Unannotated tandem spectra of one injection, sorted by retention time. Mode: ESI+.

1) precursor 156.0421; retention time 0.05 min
>30%: 113.964 / 156.042
10-30%: 72.938 / 74.097 / 131.974
<10%: 87.967 / 90.948 / 108.958 / 114.964 / 130.063 / 132.958 / 132.976

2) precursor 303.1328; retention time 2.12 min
>30%: 303.132
10-30%: 72.082 / 143.118
<10%: 86.097 / 155.080

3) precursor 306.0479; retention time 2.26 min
>30%: 306.048
10-30%: 118.086 / 258.045 / 291.023
<10%: 70.066 / 74.061 / 136.076 / 138.865 / 228.161

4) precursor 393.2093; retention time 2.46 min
>30%: 393.209
10-30%: 70.066 / 72.082 / 86.097 / 216.088
<10%: 116.127 / 120.081 / 262.747 / 264.116 / 274.893 / 300.111

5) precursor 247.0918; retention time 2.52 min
>30%: 247.091
10-30%: 124.087 / 229.082
<10%: 82.048 / 122.097 / 158.052 / 159.039 / 183.117 / 201.129 / 205.045 / 223.063

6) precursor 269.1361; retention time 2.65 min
>30%: 247.026 / 269.135
10-30%: 211.005
<10%: 120.081 / 229.018

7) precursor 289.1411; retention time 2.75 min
>30%: 289.141
10-30%: 90.977 / 149.033 / 156.066 / 167.099
<10%: 84.082

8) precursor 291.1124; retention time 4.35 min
>30%: 289.097 / 291.113

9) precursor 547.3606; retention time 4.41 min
>30%: 547.366
<10%: 51.915 / 140.069 / 356.131

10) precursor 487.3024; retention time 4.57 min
>30%: 487.296
10-30%: 425.304
<10%: 54.894 / 54.939 / 60.990 / 79.971 / 102.911 / 109.102 / 145.943 / 264.026 / 329.211 / 377.402 / 441.297 / 469.293

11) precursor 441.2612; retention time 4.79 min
>30%: 441.259
10-30%: 81.070 / 121.101 / 147.117 / 149.096 / 159.117
<10%: 67.055 / 109.102 / 135.117 / 173.132 / 177.055 / 201.128 / 331.029 / 423.287

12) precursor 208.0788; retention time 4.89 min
>30%: 208.079
10-30%: 84.960 / 149.060
<10%: 91.033 / 91.055 / 107.086 / 119.086 / 147.045

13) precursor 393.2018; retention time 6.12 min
>30%: 229.117 / 393.202
<10%: 85.112 / 207.826 / 332.312

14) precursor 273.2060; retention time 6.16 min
>30%: 72.082 / 83.086 / 88.076 / 95.086 / 109.102 / 135.118 / 161.132 / 163.113 / 255.210 / 256.264
10-30%: 200.872

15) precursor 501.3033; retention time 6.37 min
>30%: 501.302
<10%: 121.109 / 125.918 / 285.216

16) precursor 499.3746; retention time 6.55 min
>30%: 347.255 / 351.652
10-30%: 94.872

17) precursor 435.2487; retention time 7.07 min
>30%: 435.249
10-30%: 299.196
<10%: 50.245 / 52.189 / 53.545 / 57.390 / 58.281 / 62.769 / 104.922 / 110.670 / 119.258 / 214.651 / 387.603

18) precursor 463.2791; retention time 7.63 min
>30%: 299.196 / 463.279
<10%: 205.876 / 300.197

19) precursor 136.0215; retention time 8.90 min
>30%: 136.022
10-30%: 109.076
<10%: 59.902 / 62.021 / 91.055 / 95.061 / 107.086 / 116.076

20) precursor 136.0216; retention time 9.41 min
>30%: 136.022
<10%: 107.845

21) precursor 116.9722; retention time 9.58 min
>30%: 50.276 / 54.244 / 57.295 / 57.936 / 70.066 / 74.938 / 79.503 / 82.122 / 83.155 / 87.471

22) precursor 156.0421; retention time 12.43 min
>30%: 72.938 / 90.948 / 113.964 / 131.974 / 156.042
10-30%: 74.097 / 130.063
<10%: 73.938 / 108.959 / 114.966 / 115.965 / 132.959 / 132.977 / 133.976

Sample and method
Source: Rattus norvegicus
MS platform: Q Exactive
Preparation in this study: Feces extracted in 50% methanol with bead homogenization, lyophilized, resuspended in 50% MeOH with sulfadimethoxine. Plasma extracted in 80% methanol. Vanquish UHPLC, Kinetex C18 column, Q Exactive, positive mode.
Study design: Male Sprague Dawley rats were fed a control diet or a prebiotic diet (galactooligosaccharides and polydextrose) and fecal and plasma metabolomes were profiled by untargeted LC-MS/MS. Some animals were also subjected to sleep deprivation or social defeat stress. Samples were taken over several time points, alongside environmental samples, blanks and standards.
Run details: extract: methanol-water methanol-water (1:1); sleep: sleep deprivation; time: time point 3; treatment: control diet; latitude and longitude as deposited: 42.06 N, 87.67 W; strain: Sprague Dawley; material: feces; method: C18 reverse phase, positive mode, Q Exactive
Study: ONR Primary - Stool and Plasma
